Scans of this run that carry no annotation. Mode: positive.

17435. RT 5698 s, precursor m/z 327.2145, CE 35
{"msms": [[182.0631, 11], [183.0892, 5], [184.0699, 10], [185.1106, 6], [186.0828, 5], [198.0675, 100], [199.1478, 29], [200.0839, 6], [210.1249, 7], [212.1211, 8], [213.1615, 6], [226.1378, 19], [227.1586, 22], [228.0747, 13], [240.1781, 17], [241.2257, 12], [254.1548, 5], [255.2286, 5], [266.1242, 14], [267.2684, 8], [268.3190, 6], [283.2119, 40], [284.2744, 69], [285.2777, 17], [298.2726, 18], [299.3469, 8], [308.3052, 47], [309.3647, 53]]}

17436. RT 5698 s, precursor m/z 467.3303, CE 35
{"msms": [[229.1714, 18], [231.1761, 15], [243.1531, 20], [255.2495, 18], [257.1382, 32], [271.1996, 31], [281.2729, 22], [283.0996, 26], [285.1950, 24], [299.3303, 20], [341.3752, 48], [351.3330, 17], [353.3735, 17], [355.3110, 56], [367.3100, 20], [368.3448, 36], [369.3855, 99], [381.3918, 16], [383.3522, 73], [397.3823, 32], [407.4523, 18], [409.2719, 21], [423.3778, 20], [425.5121, 20], [437.3956, 17], [439.4814, 84], [448.4123, 15], [449.4722, 100]]}

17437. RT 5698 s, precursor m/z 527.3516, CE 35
{"msms": [[217.0945, 3], [317.3022, 3], [327.3425, 3], [341.3366, 3], [369.4364, 6], [373.3640, 4], [383.4328, 6], [387.3676, 4], [397.4248, 4], [457.3890, 4], [467.4199, 100], [484.7783, 9], [485.5506, 48], [491.4897, 4], [495.0557, 3], [498.6966, 5], [499.5232, 7], [508.8086, 11], [509.5238, 16]]}

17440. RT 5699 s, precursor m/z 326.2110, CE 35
{"msms": [[107.0017, 3], [182.0916, 10], [184.1055, 9], [186.0533, 4], [198.0495, 100], [199.0768, 6], [210.0566, 7], [212.2329, 7], [224.1381, 3], [226.1409, 19], [227.1202, 18], [228.1177, 7], [240.1819, 21], [241.0748, 6], [254.1847, 6], [255.2233, 5], [266.2451, 18], [268.2246, 9], [282.2655, 7], [283.1915, 36], [284.2505, 58], [298.2261, 18], [308.2748, 50]]}

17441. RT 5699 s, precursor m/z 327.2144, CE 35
{"msms": [[182.1811, 10], [184.0709, 10], [185.1210, 5], [186.1669, 5], [198.0723, 100], [199.1223, 26], [200.1169, 5], [210.0862, 7], [212.1220, 7], [213.1917, 5], [226.1412, 19], [227.1282, 25], [228.1362, 12], [240.1927, 20], [241.1900, 9], [254.1147, 6], [255.1773, 4], [266.1642, 15], [267.2349, 6], [268.2423, 8], [282.3411, 8], [283.2504, 40], [284.2635, 62], [285.2938, 17], [298.2909, 21], [299.3593, 6], [308.2836, 49], [309.2912, 46]]}

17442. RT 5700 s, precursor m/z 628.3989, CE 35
{"msms": [[367.4432, 8], [375.2875, 16], [392.4518, 10], [467.4957, 12], [498.4211, 9], [507.9727, 27], [508.6890, 20], [523.4645, 11], [525.8953, 8], [526.5729, 45], [529.5915, 9], [540.5482, 10], [541.3959, 8], [547.3916, 7], [550.4606, 8], [567.4147, 21], [568.5124, 100], [569.2818, 12], [570.3835, 10], [582.0311, 8], [583.4598, 9], [584.5056, 10], [586.4828, 47], [591.4519, 9], [596.3764, 8], [609.4643, 40], [610.5084, 43], [611.3624, 16]]}

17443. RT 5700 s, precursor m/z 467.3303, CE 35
{"msms": [[217.2607, 14], [229.1858, 20], [243.2038, 20], [255.0494, 14], [257.2785, 32], [269.2267, 14], [271.2538, 23], [281.2650, 15], [283.2432, 21], [285.2387, 24], [311.2321, 18], [327.3423, 19], [341.3046, 39], [343.3152, 15], [351.3390, 14], [355.3627, 44], [365.4067, 15], [368.3489, 36], [369.3941, 66], [382.4475, 31], [383.4615, 58], [397.3604, 25], [407.3860, 14], [409.4789, 14], [423.4666, 23], [425.4560, 22], [448.3768, 21], [449.3961, 100]]}

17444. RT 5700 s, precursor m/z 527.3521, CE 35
{"msms": [[229.1980, 3], [253.2698, 3], [255.1511, 3], [257.1987, 4], [271.3022, 4], [285.2347, 3], [307.2645, 4], [319.3758, 3], [347.6563, 3], [355.1670, 8], [359.3806, 3], [365.3202, 5], [369.3431, 7], [382.3364, 4], [383.3079, 9], [397.3759, 7], [427.3503, 4], [428.2285, 3], [439.4371, 6], [467.4355, 100], [480.7316, 4], [484.5901, 6], [485.4547, 50], [486.3084, 4], [498.4988, 6], [499.4750, 7], [508.4686, 12], [509.4252, 22]]}

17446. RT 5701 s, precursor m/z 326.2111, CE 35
{"msms": [[106.9754, 3], [181.0537, 3], [182.0566, 10], [184.1264, 10], [185.1755, 3], [186.1290, 5], [198.0690, 100], [199.1534, 7], [200.0909, 4], [209.1601, 3], [210.1718, 5], [212.1824, 7], [224.2028, 4], [226.1747, 16], [227.0923, 18], [228.1217, 8], [240.1409, 19], [241.1634, 7], [242.2140, 3], [266.2034, 15], [268.1718, 9], [283.2373, 43], [284.3045, 59], [298.3051, 20], [308.2899, 55]]}

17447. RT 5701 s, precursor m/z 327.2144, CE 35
{"msms": [[182.0853, 8], [183.1221, 4], [184.0592, 9], [185.1239, 6], [186.0797, 6], [198.0696, 100], [199.1291, 27], [210.1166, 7], [212.1372, 8], [213.1075, 7], [224.2550, 4], [226.0374, 16], [227.1292, 22], [228.1479, 11], [240.1773, 17], [241.2246, 8], [254.1272, 7], [255.2988, 5], [266.2581, 13], [267.2757, 7], [268.2547, 7], [282.3312, 9], [283.2536, 38], [284.2568, 61], [285.2744, 15], [298.2655, 17], [308.2756, 48], [309.2767, 48]]}

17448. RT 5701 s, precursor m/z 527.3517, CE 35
{"msms": [[247.2636, 3], [257.2145, 4], [271.3119, 3], [281.2817, 4], [283.2422, 5], [285.1919, 5], [319.1995, 5], [327.3123, 5], [329.2545, 3], [339.2987, 4], [341.3809, 6], [343.3431, 4], [355.4368, 3], [357.4163, 3], [361.4247, 4], [369.3358, 11], [383.4344, 12], [385.3795, 6], [387.3408, 4], [401.4304, 7], [429.3679, 4], [439.4383, 5], [467.5204, 100], [469.4922, 3], [481.5169, 5], [485.4807, 50], [499.5927, 10], [509.5120, 19]]}

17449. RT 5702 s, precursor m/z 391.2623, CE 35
{"msms": [[275.2841, 7], [277.2382, 14], [373.3562, 100]]}

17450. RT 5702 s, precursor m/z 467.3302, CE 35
{"msms": [[219.1956, 17], [229.2164, 18], [241.1657, 17], [243.1718, 18], [255.1498, 19], [257.1871, 28], [271.1854, 20], [283.0958, 18], [285.2791, 20], [297.1898, 22], [313.3052, 19], [327.3613, 17], [339.1469, 25], [341.3581, 46], [368.3134, 46], [369.3063, 76], [379.2245, 18], [382.3973, 34], [383.3324, 71], [396.3501, 18], [397.4576, 26], [409.3636, 21], [423.1677, 33], [425.4208, 20], [426.3377, 17], [439.3802, 83], [448.8209, 28], [449.4399, 100]]}

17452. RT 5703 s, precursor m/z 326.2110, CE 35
{"msms": [[182.1691, 10], [184.1364, 9], [186.1605, 5], [198.0590, 100], [199.1357, 6], [200.1397, 3], [210.1789, 7], [212.1200, 8], [224.1847, 4], [226.0760, 19], [227.1432, 18], [228.1548, 8], [240.1790, 21], [241.2002, 4], [242.2449, 4], [254.2848, 6], [255.2508, 4], [266.2166, 20], [282.3469, 10], [283.2389, 46], [284.2698, 60], [298.3469, 19], [308.2431, 52]]}

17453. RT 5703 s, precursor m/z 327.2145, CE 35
{"msms": [[182.1217, 11], [184.1270, 10], [185.1995, 5], [186.1158, 5], [198.0609, 100], [199.1033, 26], [200.1341, 4], [210.1957, 7], [212.0975, 8], [213.2025, 6], [226.1497, 16], [227.1412, 24], [228.1475, 13], [240.1886, 16], [241.1864, 10], [242.2221, 4], [254.2124, 6], [255.2399, 5], [266.2703, 17], [267.2443, 7], [268.2536, 8], [283.2097, 41], [284.2251, 64], [285.2730, 16], [298.2862, 17], [299.3449, 6], [308.3050, 46], [309.3643, 44]]}

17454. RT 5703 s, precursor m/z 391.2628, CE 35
{"msms": [[275.3004, 7], [277.2099, 14], [373.3307, 100]]}

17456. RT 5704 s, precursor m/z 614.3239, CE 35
{"msms": [[309.1014, 9], [311.2296, 10], [321.3668, 9], [362.3995, 10], [427.4924, 12], [445.4821, 12], [451.5035, 9], [455.4457, 11], [467.3398, 11], [487.0364, 9], [525.5771, 11], [527.5030, 9], [539.5572, 10], [546.6411, 10], [549.6151, 12], [551.6564, 11], [553.5170, 26], [554.4038, 10], [555.6263, 21], [567.5646, 39], [568.5629, 13], [569.5241, 18], [577.2822, 16], [578.5408, 10], [586.7897, 12], [595.4335, 100], [596.4825, 91], [597.2988, 33]]}

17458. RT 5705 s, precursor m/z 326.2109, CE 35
{"msms": [[107.0532, 3], [182.1685, 11], [184.0772, 11], [185.1034, 4], [186.1272, 6], [198.0645, 100], [199.0484, 7], [200.1113, 4], [210.1031, 8], [212.1549, 9], [224.1088, 3], [226.1216, 17], [227.1178, 19], [228.1180, 9], [240.1822, 19], [241.1961, 5], [242.2677, 3], [254.2216, 8], [255.3103, 4], [266.2465, 19], [268.1613, 7], [280.3322, 3], [282.2423, 8], [283.2027, 46], [284.2824, 59], [298.2780, 19], [308.2421, 53]]}

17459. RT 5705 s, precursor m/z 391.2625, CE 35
{"msms": [[275.1957, 6], [277.1895, 15], [373.3129, 100]]}

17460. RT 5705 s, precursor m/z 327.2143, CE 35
{"msms": [[182.0905, 10], [184.1271, 9], [185.1292, 6], [186.1551, 6], [198.0773, 100], [199.0874, 28], [210.1105, 6], [212.1307, 7], [213.2030, 6], [224.1575, 4], [226.1326, 16], [227.0997, 22], [228.1582, 11], [240.2004, 20], [241.2198, 9], [249.3066, 4], [254.2439, 6], [255.1835, 5], [266.2306, 14], [267.1942, 8], [268.2635, 7], [283.2468, 41], [284.2570, 68], [285.2934, 16], [298.2923, 18], [299.3334, 9], [308.3168, 51], [309.2914, 57]]}

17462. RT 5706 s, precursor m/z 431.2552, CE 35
{"msms": [[179.0910, 7], [181.0648, 5], [231.1362, 4], [249.0925, 7], [267.1166, 4], [271.2148, 5], [277.1738, 12], [283.3486, 5], [291.3168, 5], [304.3047, 6], [315.2413, 7], [327.3446, 5], [329.3820, 5], [343.3150, 10], [346.3934, 8], [349.0565, 5], [357.3436, 14], [360.9458, 5], [373.4003, 15], [375.3227, 23], [389.4431, 14], [395.2498, 10], [396.4232, 5], [397.2913, 8], [398.7108, 5], [402.3000, 7], [406.7701, 16], [413.3091, 100]]}

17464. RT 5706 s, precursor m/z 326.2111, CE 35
{"msms": [[182.1816, 10], [184.0971, 10], [185.1745, 4], [186.1294, 4], [198.1146, 100], [199.1529, 7], [200.1648, 4], [210.2226, 5], [212.0950, 8], [224.1903, 4], [226.1439, 17], [227.1491, 18], [228.1779, 7], [240.1786, 17], [241.2446, 5], [254.2310, 5], [266.1984, 14], [268.2588, 9], [269.2818, 4], [283.2177, 41], [284.2673, 55], [298.3128, 18], [308.2564, 51]]}

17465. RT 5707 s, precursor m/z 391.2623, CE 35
{"msms": [[275.1378, 7], [277.2174, 15], [373.3267, 100]]}

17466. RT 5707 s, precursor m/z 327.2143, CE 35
{"msms": [[182.0835, 11], [184.1317, 10], [185.1125, 6], [186.1902, 5], [198.0603, 100], [199.1125, 26], [200.1078, 5], [210.2279, 6], [212.1226, 9], [213.2197, 7], [226.1564, 14], [227.1156, 28], [228.1029, 11], [240.1610, 17], [241.2700, 12], [242.2006, 5], [249.3015, 6], [254.2344, 7], [255.1923, 5], [266.2628, 16], [267.2915, 7], [268.2164, 9], [283.2630, 43], [284.2693, 69], [285.3583, 16], [298.2991, 19], [308.2874, 51], [309.2854, 71]]}

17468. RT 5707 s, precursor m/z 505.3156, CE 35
{"msms": [[145.0403, 8], [177.0329, 100], [251.2070, 6], [431.2611, 5], [445.4971, 5], [447.5291, 6], [459.4736, 4], [486.4478, 4], [487.5835, 11]]}

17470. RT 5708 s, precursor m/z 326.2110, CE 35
{"msms": [[118.0347, 4], [148.0103, 3], [182.1404, 9], [184.0907, 11], [186.0843, 5], [198.0580, 100], [199.0730, 7], [209.0491, 3], [210.1175, 7], [212.1158, 9], [224.2002, 3], [226.0771, 14], [227.0803, 18], [228.2005, 8], [240.1680, 18], [241.1019, 5], [254.1847, 5], [256.2972, 3], [266.2881, 17], [268.1841, 8], [280.3146, 3], [283.2223, 36], [284.3267, 51], [298.3267, 18], [308.2694, 52]]}

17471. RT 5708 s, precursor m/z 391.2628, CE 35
{"msms": [[275.2397, 7], [277.2815, 14], [373.3035, 100]]}

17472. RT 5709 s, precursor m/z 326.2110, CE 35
{"msms": [[182.1617, 11], [184.1166, 9], [185.0982, 7], [186.0398, 6], [198.0536, 100], [199.0967, 26], [210.1852, 5], [212.0969, 8], [213.1226, 10], [224.1749, 5], [226.0618, 17], [227.1012, 27], [228.1398, 12], [240.1910, 18], [241.2055, 10], [249.1766, 7], [254.2834, 4], [255.1989, 6], [266.1891, 17], [267.2249, 6], [268.3007, 7], [283.2714, 41], [284.2874, 67], [285.2955, 17], [298.3107, 22], [299.3709, 9], [308.3527, 56], [309.2892, 89]]}

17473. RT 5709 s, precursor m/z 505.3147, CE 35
{"msms": [[144.9671, 9], [176.9917, 100], [251.1003, 5], [417.2240, 3], [431.2516, 5], [447.5356, 6], [487.5284, 11], [488.4920, 3]]}

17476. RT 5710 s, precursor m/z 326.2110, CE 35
{"msms": [[182.1499, 12], [184.0371, 8], [185.1864, 4], [186.1261, 5], [198.0591, 100], [199.1107, 6], [200.1859, 4], [210.2090, 5], [212.1484, 8], [213.1458, 3], [224.1859, 3], [226.1145, 19], [227.1001, 20], [228.1906, 9], [240.2449, 19], [241.2153, 6], [242.1456, 4], [254.1302, 7], [255.2481, 3], [266.2866, 15], [268.2891, 8], [269.2883, 7], [280.3041, 3], [282.1504, 10], [283.1973, 45], [284.2487, 54], [308.2439, 58]]}

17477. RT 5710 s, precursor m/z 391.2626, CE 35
{"msms": [[275.1795, 7], [277.2075, 14], [373.3297, 100]]}

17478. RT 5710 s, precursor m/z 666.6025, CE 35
{"msms": [[247.2507, 13], [335.1758, 9], [373.1418, 8], [400.1965, 9], [404.2990, 8], [407.4501, 10], [417.0452, 8], [498.7172, 8], [516.8514, 8], [536.5594, 10], [559.7244, 7], [587.1214, 9], [588.6719, 8], [592.7076, 8], [604.4550, 12], [606.5524, 7], [609.3912, 10], [610.5044, 8], [617.5062, 11], [620.4146, 18], [622.4893, 10], [628.4861, 8], [630.6648, 15], [634.4500, 7], [639.4670, 11], [646.3513, 8], [648.5178, 100], [649.4319, 22]]}

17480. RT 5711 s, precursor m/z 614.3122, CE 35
{"msms": [[283.2991, 10], [311.2238, 12], [337.0701, 12], [351.3423, 10], [373.3245, 9], [417.3555, 13], [471.6901, 12], [483.3560, 12], [489.7197, 14], [493.4136, 11], [510.8072, 22], [525.4448, 13], [528.4108, 11], [532.0172, 16], [539.6342, 10], [551.3198, 9], [553.3632, 18], [555.4751, 18], [557.6074, 12], [567.6699, 53], [568.7195, 42], [577.8225, 14], [578.5369, 11], [579.6686, 12], [587.9204, 9], [595.4478, 100], [596.4788, 83], [597.4161, 34]]}

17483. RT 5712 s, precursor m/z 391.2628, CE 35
{"msms": [[275.2153, 7], [277.1548, 15], [373.3294, 100]]}

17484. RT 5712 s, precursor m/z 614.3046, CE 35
{"msms": [[199.1685, 6], [265.0601, 7], [367.0861, 7], [377.7010, 10], [451.4713, 6], [456.5425, 7], [465.2919, 6], [476.4626, 8], [485.6727, 5], [497.5069, 6], [509.5845, 17], [511.2745, 7], [521.3428, 9], [546.3656, 10], [551.3261, 10], [553.5396, 23], [554.5284, 11], [567.2388, 11], [567.8582, 15], [568.4993, 14], [569.3309, 13], [570.4501, 10], [577.6851, 13], [578.5342, 9], [579.6232, 10], [581.4182, 6], [595.4511, 100], [596.4813, 57]]}

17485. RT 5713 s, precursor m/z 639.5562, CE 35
{"msms": [[205.0296, 8], [271.1243, 6], [331.1819, 7], [355.3749, 8], [369.2782, 12], [371.2360, 11], [373.4601, 6], [375.3536, 11], [387.4173, 24], [388.7073, 11], [389.4694, 54], [391.3029, 6], [406.2551, 5], [407.0418, 39], [411.3375, 16], [479.1198, 5], [509.4524, 8], [513.5538, 17], [553.3947, 30], [554.5152, 10], [567.3975, 10], [578.8036, 13], [589.3563, 6], [593.2567, 7], [603.6302, 11], [611.6838, 20], [620.6135, 30], [621.5845, 100]]}

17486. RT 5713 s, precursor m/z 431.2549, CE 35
{"msms": [[179.0460, 14], [209.1918, 10], [210.8607, 10], [225.2718, 8], [255.0753, 9], [269.0878, 10], [271.2301, 15], [283.0635, 11], [299.2159, 10], [301.1563, 12], [317.3057, 35], [327.2726, 8], [332.7675, 8], [343.3134, 12], [347.2657, 15], [357.2568, 9], [371.4113, 16], [375.3977, 27], [385.3985, 23], [387.2655, 12], [389.4569, 17], [395.3028, 15], [399.2188, 9], [403.1866, 18], [406.7638, 11], [411.2684, 8], [413.4266, 100], [414.3794, 10]]}

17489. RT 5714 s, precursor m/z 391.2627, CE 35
{"msms": [[275.1318, 8], [277.2355, 14], [373.3203, 100]]}

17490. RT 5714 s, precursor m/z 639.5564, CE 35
{"msms": [[205.0340, 12], [232.9358, 9], [287.2345, 9], [355.3928, 9], [369.2691, 19], [371.2232, 18], [373.4177, 10], [387.3779, 21], [388.4089, 14], [389.3182, 78], [391.4524, 8], [393.4595, 9], [407.0101, 62], [411.4936, 10], [429.4557, 18], [451.2321, 10], [513.3859, 15], [553.4738, 58], [554.4684, 10], [575.3735, 9], [576.3954, 10], [579.4662, 10], [589.5586, 11], [595.4152, 8], [603.5574, 10], [611.6351, 24], [620.6027, 45], [621.6126, 100]]}

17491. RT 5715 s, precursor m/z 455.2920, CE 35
{"msms": [[203.1560, 22], [207.1185, 12], [209.1680, 8], [211.0879, 6], [225.2064, 11], [227.1921, 10], [253.1075, 34], [271.2098, 5], [283.1763, 3], [359.3947, 3], [363.3506, 5], [381.3454, 21], [391.2863, 9], [392.3614, 6], [395.4162, 5], [409.4595, 3], [422.4160, 9], [423.3289, 100], [427.3708, 5], [436.4643, 10], [437.3630, 22]]}

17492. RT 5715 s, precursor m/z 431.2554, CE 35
{"msms": [[245.1214, 11], [250.9897, 6], [257.2483, 6], [261.1365, 9], [266.9073, 5], [271.1650, 10], [299.2082, 6], [311.3687, 14], [315.3117, 10], [317.3551, 15], [327.2301, 6], [340.7599, 6], [343.1297, 14], [357.2803, 11], [361.1158, 8], [367.3097, 14], [370.9193, 8], [372.3831, 6], [373.3786, 7], [375.3790, 10], [385.3411, 19], [387.3091, 7], [389.4814, 13], [395.4408, 16], [397.3331, 16], [402.3288, 6], [406.8859, 6], [413.4918, 100]]}

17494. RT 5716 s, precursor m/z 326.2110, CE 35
{"msms": [[134.0865, 4], [182.1512, 11], [184.1663, 11], [185.0941, 4], [186.1268, 4], [196.1726, 4], [198.0506, 100], [199.1342, 9], [210.0967, 5], [212.2199, 10], [224.1396, 4], [226.2011, 18], [227.0968, 21], [228.2299, 9], [240.1566, 20], [241.1030, 7], [254.3033, 5], [255.3102, 4], [266.2297, 17], [267.3366, 4], [268.2001, 14], [269.1948, 19], [270.2296, 4], [283.2458, 46], [284.2518, 58], [298.2589, 24], [307.2876, 6], [308.2655, 56]]}

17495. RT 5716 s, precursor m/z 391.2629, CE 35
{"msms": [[275.1339, 8], [277.2157, 14], [373.3372, 100]]}

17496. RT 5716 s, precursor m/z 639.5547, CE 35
{"msms": [[219.1651, 6], [369.4275, 14], [371.2982, 15], [375.2993, 8], [387.3575, 14], [388.7474, 12], [389.4785, 53], [391.3866, 12], [406.9301, 57], [411.3607, 14], [419.5006, 7], [449.2766, 6], [465.2239, 6], [513.4421, 12], [531.7414, 6], [553.4672, 41], [554.5441, 12], [567.6662, 6], [576.5911, 8], [578.4472, 8], [579.5023, 11], [595.3757, 6], [602.5956, 8], [603.5414, 9], [607.6033, 7], [611.4401, 19], [620.6714, 22], [621.5270, 100]]}

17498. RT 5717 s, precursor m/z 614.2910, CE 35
{"msms": [[209.1211, 7], [339.3346, 8], [395.3887, 8], [417.2644, 15], [425.1849, 11], [439.4690, 8], [467.3611, 7], [469.4583, 12], [481.4301, 14], [487.7307, 8], [497.3868, 11], [510.4834, 9], [522.3920, 8], [537.6419, 12], [539.9102, 9], [541.4042, 8], [550.7745, 8], [553.4909, 42], [554.5212, 8], [567.6344, 25], [568.4583, 18], [569.5090, 27], [570.4709, 7], [572.5892, 10], [577.5734, 10], [583.4987, 9], [595.4662, 100], [596.5419, 52]]}

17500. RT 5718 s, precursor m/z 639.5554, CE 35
{"msms": [[205.0031, 12], [287.2347, 9], [331.2644, 9], [367.3644, 8], [369.3108, 9], [371.3090, 35], [387.2739, 31], [388.6965, 19], [389.4609, 76], [391.3204, 9], [407.1530, 55], [411.3647, 14], [419.1609, 10], [429.3422, 8], [451.3395, 8], [493.6736, 10], [509.4216, 15], [513.5004, 12], [533.5615, 8], [553.5042, 41], [554.4754, 9], [567.4654, 8], [579.6905, 16], [581.5057, 8], [593.3132, 14], [611.6761, 34], [620.7539, 51], [621.6053, 100]]}

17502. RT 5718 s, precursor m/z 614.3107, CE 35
{"msms": [[295.3394, 8], [351.1877, 14], [373.2701, 7], [415.3198, 7], [417.3834, 13], [429.3786, 8], [466.3639, 7], [469.4941, 8], [478.5638, 8], [483.5888, 10], [509.6144, 19], [513.1902, 9], [517.9937, 9], [525.3621, 9], [545.6101, 9], [550.5084, 12], [552.8716, 8], [553.5528, 19], [554.7407, 7], [555.5784, 8], [567.5889, 42], [568.6230, 19], [569.6192, 7], [570.5115, 7], [583.2827, 12], [595.4666, 100], [596.5746, 79], [597.4985, 11]]}

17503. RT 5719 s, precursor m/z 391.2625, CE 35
{"msms": [[275.1506, 7], [277.2808, 15], [345.2050, 3], [373.3069, 100]]}

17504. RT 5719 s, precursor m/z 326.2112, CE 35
{"msms": [[148.0862, 3], [171.0843, 3], [182.1848, 9], [184.0612, 8], [185.1845, 3], [186.1022, 5], [198.0508, 100], [199.1612, 6], [210.2420, 5], [212.2400, 8], [226.1227, 19], [227.0988, 17], [228.1788, 9], [240.1893, 20], [241.0899, 5], [254.1958, 6], [255.2113, 4], [266.2498, 16], [268.2638, 16], [269.2392, 28], [270.2552, 5], [282.2352, 11], [283.2560, 45], [284.3172, 53], [298.2986, 24], [307.3346, 9], [308.2878, 48]]}

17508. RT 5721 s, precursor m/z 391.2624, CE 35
{"msms": [[275.3015, 5], [277.2694, 14], [345.3205, 4], [373.3370, 100]]}

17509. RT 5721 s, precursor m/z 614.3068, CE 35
{"msms": [[191.1880, 15], [265.0707, 17], [331.3253, 19], [383.3665, 10], [407.3497, 11], [417.4027, 10], [459.4396, 17], [463.3925, 13], [471.3776, 14], [483.1896, 28], [509.4370, 11], [529.5212, 14], [532.6520, 14], [553.4919, 58], [554.5106, 16], [555.5010, 17], [565.4924, 12], [567.5988, 51], [568.5652, 24], [569.5285, 29], [577.4189, 18], [581.4918, 17], [582.5538, 14], [583.2724, 19], [586.8149, 11], [595.4854, 100], [596.4737, 70], [597.4490, 28]]}

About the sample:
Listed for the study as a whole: Petroselinum crispum, blank sample
MS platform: LTQ-FT (Thermo Fisher Scientific)
Sample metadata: organism: Petroselinum crispum; tissue: root; cultivar: Paramount; treatment: cultivation shelf grown, 15N labeled
Project: LC-MS analysis of parsley
